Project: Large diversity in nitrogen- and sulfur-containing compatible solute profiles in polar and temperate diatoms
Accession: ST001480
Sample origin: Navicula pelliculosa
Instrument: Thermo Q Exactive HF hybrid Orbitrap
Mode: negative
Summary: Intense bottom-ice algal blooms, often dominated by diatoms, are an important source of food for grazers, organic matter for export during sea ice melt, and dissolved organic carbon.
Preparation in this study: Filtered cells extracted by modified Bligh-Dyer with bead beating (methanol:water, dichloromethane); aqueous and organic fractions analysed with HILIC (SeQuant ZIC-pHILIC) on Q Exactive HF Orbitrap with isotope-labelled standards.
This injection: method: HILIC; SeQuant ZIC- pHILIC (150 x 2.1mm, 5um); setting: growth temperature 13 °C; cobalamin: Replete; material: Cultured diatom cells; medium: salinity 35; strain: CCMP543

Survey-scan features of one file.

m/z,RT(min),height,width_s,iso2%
61.010,4.64,1.7e5,17,-
64.000,4.64,1.5e5,10,-
61.004,4.66,3.0e5,49,-
206.163,4.66,1.1e5,12,-
74.993,4.67,1.2e5,22,-
124.051,4.67,1.2e5,7,-
194.905,4.69,2.2e5,44,-
239.140,4.69,9.8e4,38,-
283.637,4.70,9.9e4,6,-
65.997,4.72,2.3e5,9,-
68.013,4.72,1.7e5,8,-
128.034,4.73,1.3e5,18,-
110.035,4.73,1.1e5,9,-
112.998,4.75,1.4e5,22,-
61.027,4.76,2.7e5,19,-
206.163,4.76,1.1e5,6,-
169.098,4.80,1.0e5,6,-
111.055,4.81,1.4e5,27,-
171.067,4.81,1.3e5,6,-
227.445,4.83,2.0e5,24,-
325.185,4.83,1.6e5,23,-
337.906,4.87,4.9e5,202,-
339.904,4.87,2.2e5,73,-
100.984,4.87,1.5e5,33,-
121.028,4.87,1.4e5,16,-
227.201,4.89,1.8e5,83,-
74.993,4.89,1.3e5,14,-
154.947,4.90,1.0e5,10,-
61.016,4.92,5.0e5,15,-
61.027,4.92,3.3e5,10,-
74.990,4.92,3.1e5,18,-
60.957,4.92,2.2e5,7,-
61.009,4.92,1.4e5,18,-
94.000,4.93,1.9e5,7,-
117.928,4.93,1.8e5,82,-
114.019,4.93,1.7e5,17,-
115.039,4.93,1.3e5,31,-
99.019,4.93,1.1e5,16,-
61.115,4.95,4.8e5,38,-
92.024,4.97,4.8e5,6,-
120.056,4.97,4.4e5,5,-
145.051,4.97,4.3e5,7,-
133.051,4.97,4.0e5,7,-
81.045,4.97,3.6e5,7,-
163.062,4.97,3.4e5,4,-
82.029,4.97,3.3e5,9,-
150.066,4.97,3.0e5,6,-
136.051,4.97,2.9e5,7,-
68.013,4.97,2.8e5,7,-
171.067,4.97,2.8e5,7,-
110.035,4.97,2.1e5,8,-
95.024,4.97,2.0e5,7,-
88.039,4.97,1.1e5,13,-
100.039,4.97,9.3e4,8,-
206.163,4.97,9.2e4,9,-
60.869,4.98,4.2e5,25,-
235.121,4.98,1.0e5,8,-
114.055,4.98,9.4e4,13,-
60.982,5.03,6.2e5,12,-
61.027,5.04,3.4e5,20,-
114.935,5.07,5.0e5,20,-
165.019,5.09,1.3e5,8,-
61.018,5.11,5.9e5,8,-
61.001,5.11,5.6e5,5,-
114.935,5.14,5.1e5,6,-
111.055,5.15,1.4e5,20,-
227.441,5.18,2.2e5,58,-
121.028,5.18,1.4e5,36,-
60.973,5.20,1.5e5,15,-
61.010,5.20,1.5e5,25,-
138.066,5.20,1.5e5,11,-
283.637,5.21,8.3e4,14,-
131.035,5.23,6.9e5,8,-
82.040,5.23,6.7e5,7,-
171.067,5.23,6.4e5,4,-
133.051,5.23,6.1e5,4,-
163.062,5.23,6.1e5,4,-
118.040,5.23,6.0e5,5,-
114.935,5.23,5.9e5,7,-
148.051,5.23,5.9e5,6,-
157.051,5.23,5.4e5,6,-
186.078,5.23,5.3e5,4,-
136.051,5.23,5.1e5,5,-
60.967,5.23,4.7e5,7,-
134.035,5.23,4.5e5,9,-
147.067,5.23,4.4e5,4,-
150.066,5.23,4.4e5,4,-
123.055,5.23,4.0e5,6,-
68.013,5.23,2.8e5,11,-
214.081,5.23,2.7e5,6,-
95.024,5.23,2.7e5,9,-
110.035,5.23,2.6e5,11,-
124.051,5.23,2.3e5,4,-
108.056,5.23,2.2e5,8,-
137.035,5.23,1.2e5,9,-
261.097,5.24,3.5e5,29,-
60.869,5.26,5.5e5,16,-
61.115,5.26,4.5e5,12,-
100.985,5.26,1.4e5,34,-
88.003,5.26,1.0e5,7,-
88.039,5.28,1.1e5,14,-
239.140,5.28,1.1e5,10,-
111.019,5.28,8.9e4,8,-
64.000,5.29,1.9e5,9,-
74.993,5.29,1.0e5,7,-
214.079,5.32,2.0e5,15,-
206.163,5.32,1.1e5,5,-
61.011,5.34,1.7e5,11,-
61.115,5.40,5.8e5,8,-
214.081,5.40,2.8e5,19,-
73.028,5.40,1.6e5,19,-
157.012,5.40,1.1e5,14,-
61.017,5.41,5.1e5,9,-
88.003,5.41,9.5e4,8,-
171.011,5.43,4.2e5,18,-
61.036,5.43,2.6e5,65,-
114.935,5.46,5.1e5,10,-
134.046,5.48,5.7e5,24,-
206.163,5.48,8.8e4,10,-
82.029,5.49,3.1e5,10,-
172.957,5.49,2.1e5,35,-
99.019,5.49,1.7e5,11,-
325.185,5.49,1.6e5,74,-
64.000,5.51,1.4e5,6,-
277.145,5.51,8.4e4,9,-
121.051,5.52,6.4e5,4,-
145.051,5.52,6.3e5,6,-
136.051,5.52,4.9e5,6,-
133.051,5.52,4.5e5,6,-
130.040,5.52,4.5e5,10,-
105.045,5.52,4.4e5,6,-
68.013,5.52,4.3e5,5,-
171.067,5.52,4.2e5,5,-
81.045,5.52,4.2e5,6,-
118.040,5.52,3.9e5,10,-
150.066,5.52,3.4e5,6,-
111.055,5.52,3.2e5,7,-
124.051,5.52,3.0e5,6,-
160.061,5.52,2.0e5,24,-
60.973,5.52,1.9e5,17,-
138.066,5.52,1.6e5,7,-
96.008,5.52,1.4e5,12,-
146.024,5.54,1.0e5,10,-
61.017,5.57,6.2e5,7,-
112.998,5.57,1.4e5,12,-
60.869,5.58,4.7e5,12,-
61.115,5.58,4.5e5,7,-
60.957,5.58,3.0e5,14,-
61.010,5.58,1.5e5,7,-
102.055,5.60,2.4e5,45,-
164.071,5.62,3.1e5,31,-
237.124,5.65,4.9e5,185,-
131.035,5.65,2.2e5,21,-
117.928,5.66,1.6e5,37,-
115.039,5.68,1.5e5,35,-
293.176,5.68,1.1e5,8,-
72.992,5.68,1.0e5,6,-
121.028,5.74,1.0e5,7,-
73.028,5.75,9.7e4,8,-
213.074,5.77,2.2e5,8,-
137.940,5.77,1.4e5,7,-
206.163,5.77,1.3e5,10,-
283.638,5.77,8.9e4,42,-
68.013,5.79,4.2e5,10,-
107.043,5.79,3.1e5,7,-
81.045,5.79,2.7e5,7,-
110.035,5.79,2.7e5,7,-
71.013,5.79,2.4e5,41,-
165.019,5.79,1.9e5,30,-
124.051,5.79,1.9e5,8,-
107.024,5.79,1.6e5,13,-
61.115,5.80,3.7e5,8,-
239.140,5.80,1.2e5,17,-
61.005,5.83,3.0e5,6,-
61.115,5.85,4.5e5,9,-
146.024,5.85,1.1e5,13,-
227.439,5.86,2.1e5,6,-
243.062,5.86,1.8e5,18,-
148.952,5.86,1.1e5,13,-
61.017,5.88,5.0e5,14,-
84.008,5.88,1.7e5,15,-
101.023,5.88,1.1e5,15,-
73.028,5.89,1.4e5,5,-
336.328,5.89,7.5e4,7,-
88.003,5.91,1.2e5,38,-
132.056,5.93,4.7e5,13,-
95.024,5.93,1.5e5,20,-
213.013,5.94,2.0e5,23,-
171.067,5.94,1.7e5,14,-
96.008,5.94,1.4e5,22,-
159.067,5.94,1.4e5,14,-
114.935,5.97,5.4e5,11,-
121.028,5.97,1.3e5,13,-
60.967,5.99,6.9e5,17,-
91.029,5.99,6.9e5,13,-
111.019,5.99,6.4e5,24,-
150.016,5.99,4.2e5,29,-
111.055,5.99,3.1e5,7,-
148.051,5.99,2.3e5,7,-
186.078,5.99,1.9e5,10,-
114.019,5.99,1.9e5,21,-
157.051,5.99,1.8e5,10,-
138.066,5.99,1.8e5,17,-
147.067,5.99,1.4e5,10,-
306.058,6.00,4.0e5,17,-
372.105,6.00,2.7e5,16,-
118.040,6.02,2.0e5,12,-
227.438,6.02,1.8e5,8,-
112.998,6.02,1.5e5,35,-
213.074,6.03,2.2e5,11,-
101.060,6.03,1.6e5,151,-
227.202,6.03,1.6e5,126,-
190.009,6.03,1.2e5,22,-
279.060,6.07,2.2e5,22,-
61.017,6.08,3.4e5,12,-
227.961,6.08,1.8e5,16,-
114.935,6.10,5.8e5,16,-
60.957,6.10,3.1e5,10,-
96.976,6.10,2.8e5,110,-
60.974,6.10,1.3e5,7,-
324.987,6.14,4.4e5,11,-
311.169,6.16,1.8e5,60,-
87.044,6.16,1.7e5,72,-
164.035,6.16,1.5e5,22,-
229.943,6.16,1.5e5,11,-
322.989,6.17,4.1e5,12,-
254.882,6.17,1.5e5,5,-
64.000,6.19,1.5e5,8,-
148.952,6.19,1.2e5,7,-
84.008,6.24,1.5e5,18,-
283.637,6.24,1.0e5,19,-
218.896,6.25,1.1e5,8,-
304.681,6.28,1.2e5,21,-
114.935,6.30,4.9e5,28,-
61.005,6.30,3.9e5,12,-
60.869,6.31,4.4e5,22,-
121.051,6.31,2.3e5,7,-
118.040,6.31,1.9e5,7,-
130.039,6.31,1.3e5,7,-
110.035,6.31,1.0e5,8,-
209.959,6.31,1.0e5,7,-
107.035,6.33,7.0e5,7,-
61.027,6.33,3.2e5,54,-
214.080,6.35,2.5e5,48,-
87.044,6.35,1.7e5,17,-
471.865,6.36,1.6e5,19,-
146.024,6.36,1.1e5,7,-
60.957,6.39,3.5e5,32,-
121.028,6.39,9.9e4,6,-
457.868,6.41,2.4e5,20,-
455.870,6.41,1.7e5,36,-
196.028,6.41,1.0e5,8,-
61.009,6.42,1.8e5,6,-
224.763,6.44,2.0e5,32,-
165.019,6.44,1.7e5,9,-
332.883,6.44,1.5e5,46,-
84.008,6.47,1.8e5,57,-
176.849,6.47,1.5e5,23,-
64.000,6.47,1.3e5,8,-
60.967,6.49,6.1e5,7,-
222.765,6.49,2.4e5,33,-
60.869,6.50,4.6e5,12,-
178.847,6.50,1.3e5,21,-
124.051,6.50,1.3e5,12,-
132.056,6.52,6.0e5,6,-
145.051,6.52,5.0e5,6,-
92.024,6.52,4.9e5,5,-
61.017,6.52,3.3e5,16,-
133.051,6.52,3.1e5,6,-
150.066,6.52,2.6e5,3,-
86.024,6.52,2.5e5,27,-
148.051,6.52,2.3e5,7,-
227.437,6.52,2.0e5,9,-
392.820,6.52,1.6e5,13,-
459.866,6.52,1.2e5,18,-
61.005,6.53,2.5e5,26,-
92.049,6.53,1.9e5,99,-
330.885,6.53,1.8e5,40,-
262.739,6.55,2.8e5,37,-
60.957,6.55,2.7e5,22,-
203.903,6.55,2.0e5,23,-
121.028,6.55,1.3e5,14,-
266.735,6.55,1.2e5,7,-
325.185,6.56,1.4e5,37,-
205.901,6.58,3.0e5,51,-
61.004,6.58,2.3e5,14,-
154.087,6.58,1.8e5,46,-
260.741,6.58,1.3e5,25,-
160.842,6.60,6.0e5,60,-
214.081,6.60,2.1e5,14,-
169.849,6.61,2.3e5,17,-
120.056,6.63,6.3e5,6,-
82.029,6.63,4.1e5,7,-
123.055,6.63,3.9e5,4,-
171.067,6.63,3.8e5,6,-
110.035,6.63,2.0e5,18,-
96.008,6.63,1.6e5,20,-
145.051,6.64,5.9e5,7,-
105.045,6.64,5.2e5,6,-
121.051,6.64,5.0e5,7,-
61.115,6.64,4.8e5,29,-
60.869,6.64,4.3e5,7,-
148.051,6.64,3.7e5,6,-
163.062,6.64,3.7e5,7,-
134.035,6.64,3.6e5,6,-
130.040,6.64,3.6e5,6,-
111.055,6.64,3.5e5,7,-
81.045,6.64,3.5e5,8,-
147.067,6.64,3.4e5,8,-
131.035,6.64,3.2e5,6,-
157.051,6.64,3.2e5,7,-
118.040,6.64,2.9e5,16,-
133.051,6.64,2.9e5,6,-
159.067,6.64,2.9e5,7,-
181.842,6.66,2.4e5,69,-
207.899,6.66,1.8e5,44,-
346.880,6.67,9.7e4,7,-
227.440,6.69,2.2e5,20,-
219.898,6.70,1.2e5,36,-
264.737,6.72,2.9e5,40,-
167.851,6.72,1.1e5,20,-
206.163,6.74,8.6e4,8,-
158.844,6.75,3.8e5,56,-
471.864,6.75,1.5e5,14,-
88.003,6.75,9.1e4,6,-
64.000,6.77,1.5e5,34,-
164.035,6.77,1.1e5,6,-
112.998,6.78,1.0e5,8,-
87.044,6.81,1.8e5,30,-
61.010,6.81,1.8e5,37,-
60.973,6.81,1.8e5,22,-
266.735,6.81,1.2e5,11,-
61.027,6.83,3.1e5,55,-
223.894,6.83,1.4e5,19,-
92.024,6.84,1.2e5,4,-
162.840,6.86,3.2e5,57,-
475.860,6.86,1.7e5,18,-
71.013,6.86,1.5e5,10,-
61.115,6.89,4.3e5,4,-
392.820,6.89,1.3e5,16,-
176.849,6.89,1.2e5,17,-
167.851,6.89,1.2e5,7,-
179.844,6.91,2.7e5,37,-
346.881,6.91,1.2e5,6,-
61.005,6.92,4.4e5,16,-
60.957,6.92,3.4e5,17,-
220.766,6.92,1.5e5,6,-
100.985,6.92,1.2e5,13,-
114.935,6.94,4.4e5,27,-
120.056,6.97,4.8e5,7,-
81.045,6.97,4.8e5,5,-
136.051,6.97,4.5e5,8,-
123.055,6.97,4.5e5,7,-
134.035,6.97,4.4e5,9,-
121.051,6.97,3.9e5,6,-
61.010,6.97,1.7e5,29,-
96.008,6.97,1.2e5,23,-
61.115,6.99,5.3e5,8,-
348.878,6.99,1.1e5,10,-
61.027,7.02,2.9e5,13,-
473.862,7.02,2.5e5,29,-
221.896,7.02,2.4e5,8,-
471.864,7.02,1.4e5,13,-
223.894,7.03,1.2e5,12,-
146.024,7.03,1.1e5,8,-
93.033,7.05,2.7e5,14,-
455.870,7.05,1.2e5,8,-
283.637,7.06,1.0e5,11,-
95.979,7.08,4.4e5,179,-
392.820,7.10,9.7e4,7,-
60.967,7.11,4.3e5,9,-
60.979,7.11,2.6e5,26,-
306.678,7.11,1.9e5,32,-
121.028,7.11,1.5e5,71,-
299.685,7.13,2.7e5,53,-
227.435,7.13,2.1e5,47,-
339.904,7.13,1.7e5,47,-
302.683,7.13,1.7e5,36,-
304.680,7.14,2.0e5,51,-
178.847,7.14,1.3e5,13,-
61.036,7.16,3.3e5,74,-
71.013,7.17,1.4e5,7,-
101.060,7.20,1.1e5,8,-
82.040,7.22,5.6e5,5,-
169.098,7.22,9.4e4,7,-
120.056,7.23,6.7e5,5,-
65.013,7.23,5.5e5,6,-
105.045,7.23,4.8e5,5,-
145.051,7.23,4.8e5,7,-
92.024,7.23,4.1e5,6,-
171.067,7.23,3.8e5,7,-
121.051,7.23,3.6e5,7,-
131.035,7.23,3.6e5,7,-
134.035,7.23,3.5e5,5,-
148.051,7.23,3.4e5,7,-
136.051,7.23,3.2e5,7,-
123.055,7.23,3.2e5,11,-
130.040,7.23,3.2e5,8,-
118.040,7.23,3.0e5,7,-
186.078,7.23,3.0e5,9,-
